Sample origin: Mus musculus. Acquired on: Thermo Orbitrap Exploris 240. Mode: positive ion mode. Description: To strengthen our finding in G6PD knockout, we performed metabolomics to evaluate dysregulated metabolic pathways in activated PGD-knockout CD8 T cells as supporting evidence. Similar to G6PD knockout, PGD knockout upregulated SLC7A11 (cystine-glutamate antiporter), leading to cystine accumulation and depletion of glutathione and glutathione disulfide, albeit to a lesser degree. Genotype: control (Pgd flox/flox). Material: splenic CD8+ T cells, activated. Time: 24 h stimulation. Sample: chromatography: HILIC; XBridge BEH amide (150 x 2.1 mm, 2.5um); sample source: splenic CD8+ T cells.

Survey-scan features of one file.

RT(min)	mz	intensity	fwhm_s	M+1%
15.74	515.008	3.8e7	21	12
15.74	374.963	3.0e7	28	8
15.74	456.966	2.8e7	25	8
15.74	620.973	1.8e7	21	12
15.74	679.015	1.1e7	18	19
15.74	702.976	1.0e7	18	17
15.74	497.968	7.8e6	18	7
15.74	509.948	6.0e6	21	6
15.74	468.947	5.4e6	21	-
15.74	761.018	5.4e6	17	-
15.74	784.979	5.3e6	18	18
15.74	579.971	4.8e6	17	11
15.74	591.952	4.3e6	19	9
15.74	540.949	3.2e6	27	-
15.74	521.929	2.8e6	25	-
15.74	622.952	2.8e6	25	-
15.74	427.945	2.8e6	23	6
15.74	516.987	2.8e6	25	-
15.74	649.993	2.0e6	16	15
15.74	472.998	2.0e6	25	-
15.74	580.472	1.6e6	18	-
15.74	510.450	1.4e6	20	-
15.74	551.451	1.4e6	17	-
15.74	386.944	1.4e6	22	-
15.74	697.916	1.1e6	21	43
15.74	786.958	1.1e6	22	22
15.74	254.983	1.1e6	27	-
15.74	660.965	1.0e6	23	-
15.74	469.448	1.0e6	22	-
15.74	703.477	1.0e6	15	-
15.74	604.433	9.8e5	22	-
15.74	668.895	9.1e5	27	-
15.74	849.942	8.5e5	17	-
15.74	522.430	8.1e5	21	-
15.74	832.901	8.0e5	22	-
15.74	727.438	7.9e5	17	78
15.74	837.961	7.8e5	16	55
15.75	538.969	2.5e7	22	10
15.75	597.011	1.9e7	19	14
15.75	562.931	6.7e6	25	9
15.75	526.989	6.2e6	16	8
15.75	550.950	4.9e6	21	8
15.75	567.990	4.7e6	16	10
15.75	485.987	4.5e6	16	8
15.75	726.937	3.9e6	21	16
15.75	632.953	3.4e6	18	10
15.75	608.992	2.9e6	16	37
15.75	661.974	2.7e6	16	40
15.75	673.955	2.6e6	17	-
15.75	843.021	2.6e6	16	22
15.75	714.956	2.1e6	17	45
15.75	866.982	2.1e6	18	26
15.75	527.490	1.7e6	16	-
15.75	704.955	1.6e6	24	17
15.75	444.985	1.5e6	17	-
15.75	767.939	1.5e6	17	18
15.75	743.977	1.4e6	15	46
15.75	568.491	1.4e6	16	36
15.75	269.995	1.4e6	25	-
15.75	621.474	1.4e6	17	-
15.75	390.994	1.3e6	26	-
15.75	690.995	1.3e6	14	45
15.75	592.453	1.3e6	18	-
15.75	890.943	1.1e6	17	-
15.75	796.960	1.1e6	16	25
15.75	925.024	8.7e5	15	30
15.75	731.997	8.6e5	15	52
15.77	128.954	5.0e7	32	-
15.77	415.965	2.0e6	20	-
15.77	685.935	2.0e6	21	-
15.77	539.470	1.8e6	19	-
15.77	755.958	1.7e6	16	48
15.77	633.454	1.2e6	18	-
15.77	469.936	1.2e6	25	-
15.77	674.455	1.1e6	18	-
15.77	820.921	8.9e5	18	-
15.77	202.078	8.9e5	60	-
15.77	779.919	8.8e5	20	-
15.77	434.000	8.5e5	25	-
15.77	686.436	7.8e5	21	-
15.79	496.959	4.3e6	28	-
15.79	350.919	1.0e6	25	-
15.79	563.431	8.2e5	21	-
15.80	332.952	8.3e6	34	-
15.80	414.956	3.4e6	32	-
15.80	492.908	1.8e6	27	-
15.80	533.910	1.6e6	27	-
15.80	187.991	1.0e6	30	-
15.80	646.913	9.3e5	28	-
15.80	481.917	9.0e5	26	-
15.82	398.924	7.5e6	33	-
15.82	376.942	3.2e6	32	-
15.82	246.933	1.4e6	27	-
15.82	586.892	1.1e6	29	-
15.82	542.928	1.0e6	30	-
15.82	504.889	9.6e5	34	-
15.82	520.920	8.3e5	33	-
15.82	482.907	8.1e5	31	-
15.83	250.949	1.4e7	36	3
15.83	316.921	5.4e6	37	4
15.83	210.957	2.4e6	38	-
15.83	268.916	1.3e6	28	-
15.83	438.917	1.2e6	36	-
15.85	400.903	1.4e6	5	-
15.85	422.885	1.0e6	6	-
15.86	128.953	5.1e7	6	1
15.86	234.918	8.6e6	6	2
15.86	168.946	5.0e6	6	-
15.86	274.910	3.6e6	6	2
15.86	164.930	3.5e6	20	-
15.86	318.900	2.2e6	6	3
15.86	340.882	1.6e6	6	-
15.86	144.927	1.4e6	7	-
15.86	402.883	8.6e5	6	-
15.88	261.131	3.8e6	12	10
15.88	186.912	1.7e6	6	-
15.88	305.157	1.7e6	39	11
15.88	142.948	1.5e6	8	-
15.88	226.905	1.3e6	7	-
15.89	217.105	5.3e6	13	8
15.91	128.953	7.5e6	7	-
15.96	142.948	9.5e5	6	-
16.00	195.123	3.5e6	10	-
16.14	195.122	3.8e6	8	-
16.14	239.149	2.8e6	18	-
16.22	239.149	2.9e6	12	-
16.34	133.097	1.4e7	7	6
16.34	195.123	4.0e6	12	-
16.34	155.079	1.1e6	14	4
16.41	133.097	1.1e7	14	-
16.41	157.083	2.4e6	18	-
16.44	151.097	8.5e5	48	-
16.60	239.149	2.9e6	16	-
16.62	203.150	1.2e6	5	-
16.71	203.150	2.5e6	11	8
16.77	133.097	3.9e6	16	-
16.83	283.175	9.0e5	185	11
16.86	157.083	2.4e6	46	-
16.89	156.077	2.0e6	40	1
16.92	239.149	3.1e6	59	-
16.97	195.123	4.7e6	38	-
16.97	135.102	1.6e6	6	-
17.02	265.112	2.2e6	46	13
17.04	175.119	5.5e7	23	7
17.04	195.123	4.6e6	9	-
17.04	151.097	9.3e5	59	-
17.06	135.102	2.0e6	13	7
17.06	152.128	1.3e6	65	7
17.06	132.102	8.3e5	61	-
17.10	256.175	8.9e5	58	-
17.17	130.086	1.2e6	15	5
17.19	147.113	3.3e6	15	6
17.31	300.202	1.3e6	62	-
17.35	135.102	1.7e6	17	-
17.40	195.123	4.6e6	40	-
17.54	157.083	1.6e6	13	-
17.54	135.102	1.6e6	26	-
17.69	189.160	1.3e6	7	8
18.01	151.097	7.8e5	10	-
18.45	152.128	8.1e5	14	-
18.87	152.128	9.3e5	22	-
18.99	157.083	8.0e5	27	-
19.02	152.128	1.2e6	27	-
19.02	135.101	9.6e5	32	-
